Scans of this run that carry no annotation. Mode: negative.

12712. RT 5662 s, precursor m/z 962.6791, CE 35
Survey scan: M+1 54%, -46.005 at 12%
748.649:30 775.318:29 801.464:21 833.466:31 855.287:14 891.396:77 909.214:100 913.209:30 919.464:34 924.892:18 927.352:15

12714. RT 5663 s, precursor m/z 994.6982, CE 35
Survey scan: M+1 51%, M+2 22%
353.391:2 634.652:1 778.634:2 779.507:1 796.709:3 797.623:2 958.578:100 959.632:87

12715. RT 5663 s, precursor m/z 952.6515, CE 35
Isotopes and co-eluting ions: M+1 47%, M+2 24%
736.482:2 754.629:3 916.535:100 934.742:1

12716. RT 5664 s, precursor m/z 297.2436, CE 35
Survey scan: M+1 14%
113.050:2 169.156:1 183.163:10 209.046:1 224.270:4 225.246:2 252.227:2 253.304:57 254.309:5 263.316:2 280.175:13 281.286:100 283.164:1

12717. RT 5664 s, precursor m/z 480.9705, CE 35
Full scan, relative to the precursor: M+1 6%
169.000:51 170.146:3 216.004:3 219.101:27 230.900:14 256.257:11 279.128:2 280.948:100 282.191:5 331.058:81 332.107:2 355.400:5 370.339:5 377.162:6 381.298:4 419.443:7 420.725:3 436.436:5 437.487:29 440.312:2 462.440:24 463.256:21

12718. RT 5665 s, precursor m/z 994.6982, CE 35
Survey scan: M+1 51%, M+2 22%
634.751:1 779.435:2 796.518:2 797.737:2 798.843:1 905.519:2 958.655:68 959.639:100 960.659:32

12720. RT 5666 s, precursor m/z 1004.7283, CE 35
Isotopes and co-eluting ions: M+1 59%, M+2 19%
666.445:9 679.882:22 682.642:3 806.481:33 812.347:8 854.788:5 957.868:6 968.573:100 986.373:33

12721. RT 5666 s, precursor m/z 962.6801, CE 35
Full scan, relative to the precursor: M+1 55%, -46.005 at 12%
500.150:20 594.321:16 721.917:52 782.962:15 799.595:21 806.001:100 811.734:22 916.241:55 944.590:19

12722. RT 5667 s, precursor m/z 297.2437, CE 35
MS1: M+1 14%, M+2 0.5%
98.999:1 112.940:1 169.112:1 181.111:3 183.143:8 210.228:1 224.203:3 253.232:58 255.265:2 280.347:9 281.302:100

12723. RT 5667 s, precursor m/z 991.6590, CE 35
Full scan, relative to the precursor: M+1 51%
386.438:2 635.358:7 648.604:22 667.643:14 675.219:5 780.595:3 861.787:6 925.246:16 945.514:100 955.252:4 972.165:15

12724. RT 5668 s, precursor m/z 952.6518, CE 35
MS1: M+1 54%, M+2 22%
736.594:2 754.649:3 916.581:100

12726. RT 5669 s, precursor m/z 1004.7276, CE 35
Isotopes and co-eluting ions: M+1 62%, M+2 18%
444.498:15 644.757:30 716.113:8 788.839:8 825.025:35 848.544:15 853.671:6 957.839:18 968.721:100 987.936:26

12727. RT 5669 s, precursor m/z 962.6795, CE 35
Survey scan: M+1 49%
435.438:32 467.418:85 531.342:44 534.725:30 600.509:71 619.797:32 649.806:35 661.475:51 726.882:100 828.755:39 830.709:34 841.998:30 886.670:30 894.208:86 916.517:76 926.603:96

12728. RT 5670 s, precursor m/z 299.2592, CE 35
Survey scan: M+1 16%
99.012:1 113.042:2 167.154:2 169.198:2 181.203:4 183.092:7 225.170:1 227.260:1 253.245:59 263.143:1 280.200:8 281.302:100 282.225:3

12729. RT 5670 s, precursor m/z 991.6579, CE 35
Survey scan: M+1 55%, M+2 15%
367.801:22 396.991:7 406.348:6 420.337:5 540.184:18 584.728:11 615.534:10 635.220:24 640.436:9 646.941:33 651.742:5 653.042:7 672.595:14 696.223:18 705.300:11 707.669:6 814.250:15 919.918:11 944.656:17 945.373:100 955.623:5 973.570:11

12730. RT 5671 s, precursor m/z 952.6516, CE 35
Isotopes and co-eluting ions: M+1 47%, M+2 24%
736.431:2 754.526:4 916.562:100 917.209:2 933.624:1

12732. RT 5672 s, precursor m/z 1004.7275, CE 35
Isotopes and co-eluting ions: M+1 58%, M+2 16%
530.309:6 732.535:11 738.720:11 760.458:5 806.277:17 838.789:16 872.842:5 886.294:13 889.583:14 928.510:4 946.380:6 960.941:13 968.506:100 969.114:5 986.773:14

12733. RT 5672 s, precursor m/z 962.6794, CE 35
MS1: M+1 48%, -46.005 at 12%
402.473:100 496.189:47 597.018:36 632.178:40 634.784:62 638.639:48 780.411:82 781.622:16 904.920:42 906.846:33 926.183:45

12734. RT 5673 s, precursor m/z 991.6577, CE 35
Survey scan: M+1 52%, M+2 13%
365.654:4 643.658:6 666.664:6 667.599:9 689.316:16 707.568:4 731.427:9 738.076:3 755.452:3 828.762:7 829.490:3 901.693:13 904.328:15 933.221:3 944.751:3 945.447:100 953.427:19 955.329:3

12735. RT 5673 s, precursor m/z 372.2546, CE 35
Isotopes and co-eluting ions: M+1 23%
146.995:18 163.985:100 224.250:5 236.154:12 328.226:6 353.314:4 354.361:5 355.436:2

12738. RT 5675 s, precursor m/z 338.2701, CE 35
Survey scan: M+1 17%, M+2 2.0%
129.973:100 183.005:8 197.137:2 294.284:14 319.395:2 320.144:2 321.378:2

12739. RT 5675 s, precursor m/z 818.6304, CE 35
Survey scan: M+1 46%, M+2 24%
281.695:2 354.388:1 425.246:2 474.403:2 492.167:2 504.604:3 506.010:2 620.664:17 642.149:3 659.338:2 690.142:3 720.677:5 731.527:6 756.368:3 760.360:3 772.188:3 780.410:3 782.509:100 788.331:2 799.127:1 800.624:7 801.617:2

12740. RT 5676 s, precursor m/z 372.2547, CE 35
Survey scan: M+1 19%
147.031:24 164.061:100 236.273:11 354.381:4 355.249:1 357.268:1

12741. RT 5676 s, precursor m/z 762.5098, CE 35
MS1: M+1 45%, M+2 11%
252.872:3 279.280:83 285.010:1 303.357:100 305.355:2 329.372:9 432.302:2 447.297:2 458.425:2 475.788:2 476.449:22 482.265:4 500.394:5 508.410:2 620.550:2 675.169:2 677.128:1 701.689:1 702.559:2 725.912:1 744.095:2 744.819:4

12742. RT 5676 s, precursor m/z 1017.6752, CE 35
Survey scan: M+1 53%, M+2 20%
320.353:40 521.384:9 545.431:12 583.903:40 638.461:100 693.209:79 695.587:18 708.524:21 843.389:30 960.491:27 971.661:34 981.815:35 998.797:25

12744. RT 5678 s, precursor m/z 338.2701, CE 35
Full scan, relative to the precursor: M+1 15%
130.000:100 182.961:7 294.338:10 320.195:2

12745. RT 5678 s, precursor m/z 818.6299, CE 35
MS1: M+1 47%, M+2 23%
255.294:1 283.149:2 367.849:4 475.277:1 492.249:1 497.918:1 559.307:2 620.685:5 628.961:2 725.690:2 731.619:2 737.489:1 758.791:3 759.938:6 760.677:4 782.594:100 783.202:2 798.242:2 800.324:11

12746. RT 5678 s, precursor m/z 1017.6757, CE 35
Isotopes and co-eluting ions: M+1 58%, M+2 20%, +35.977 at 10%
470.504:24 680.300:36 762.734:37 836.690:65 856.447:44 971.314:100 981.290:24 999.348:80

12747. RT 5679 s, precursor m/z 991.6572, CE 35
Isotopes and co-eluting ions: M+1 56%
527.281:12 559.844:6 635.385:9 636.062:4 782.231:8 916.696:11 920.513:4 945.564:100 946.399:92 948.844:8 956.541:14

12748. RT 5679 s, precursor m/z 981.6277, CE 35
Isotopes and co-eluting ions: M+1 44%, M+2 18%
283.296:6 305.230:5 309.291:48 379.139:44 397.084:21 415.297:10 528.987:5 581.334:8 635.456:13 653.117:15 661.529:11 663.162:7 689.497:5 707.710:4 709.510:6 717.621:3 836.816:4 942.553:100 943.848:76 944.800:50 945.550:40 963.465:7

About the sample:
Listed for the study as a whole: food metagenome, blank sample
Instrument: LTQ-FT (Thermo Fisher Scientific)
Sample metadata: food: Cheese (Parmesan); organism: food metagenome
Title: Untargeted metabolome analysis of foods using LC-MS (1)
